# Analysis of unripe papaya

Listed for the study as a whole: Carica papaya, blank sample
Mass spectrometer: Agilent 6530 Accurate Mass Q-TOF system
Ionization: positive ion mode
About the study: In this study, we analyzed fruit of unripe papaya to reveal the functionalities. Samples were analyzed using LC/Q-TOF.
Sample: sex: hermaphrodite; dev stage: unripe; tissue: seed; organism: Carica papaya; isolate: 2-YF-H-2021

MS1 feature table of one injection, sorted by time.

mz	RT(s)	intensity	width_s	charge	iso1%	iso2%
182.978	6	2.0e3	2	-	-	-
199.996	10	1.2e3	7	-	-	-
129.021	11	1.3e3	9	-	-	-
182.976	12	2.1e3	6	-	-	-
153.949	16	1.3e3	21	-	-	-
182.976	19	2.3e3	8	-	-	-
142.959	24	1.2e3	6	-	-	-
152.035	26	1.4e3	6	-	-	-
198.937	28	1.4e3	18	-	-	-
140.952	29	2.4e3	31	-	-	-
154.965	31	1.3e3	20	-	-	-
129.020	33	1.3e3	6	-	-	-
152.034	33	1.3e3	5	-	-	-
182.974	34	2.4e3	15	-	-	-
153.948	38	1.3e3	24	-	-	-
152.036	39	1.6e3	6	-	-	-
182.977	50	2.3e3	10	-	-	-
130.964	50	1.8e3	27	-	-	-
142.998	50	2.5e3	4	-	-	-
128.951	50	1.4e3	35	-	-	-
182.975	50	2.3e3	16	-	-	-
103.955	50	1.6e3	15	-	-	-
214.910	51	1.2e3	4	-	-	-
153.948	53	1.2e3	5	-	-	-
255.936	56	1.9e3	39	-	-	-
66.019	57	1.2e3	4	-	-	-
154.965	59	1.2e3	13	-	-	-
182.971	62	2.0e3	2	-	-	-
255.938	62	1.3e3	3	-	-	-
182.973	64	2.0e3	9	-	-	-
214.911	64	1.4e3	9	-	-	-
255.936	66	1.3e3	4	-	-	-
175.974	67	1.2e3	50	-	-	-
198.938	68	1.4e3	7	-	-	-
152.034	70	1.2e3	14	-	-	-
182.978	70	2.0e3	1	-	-	-
255.936	72	1.5e3	19	-	-	-
128.952	77	1.2e3	8	-	-	-
182.973	77	1.9e3	7	-	-	-
152.035	78	1.2e3	9	-	-	-
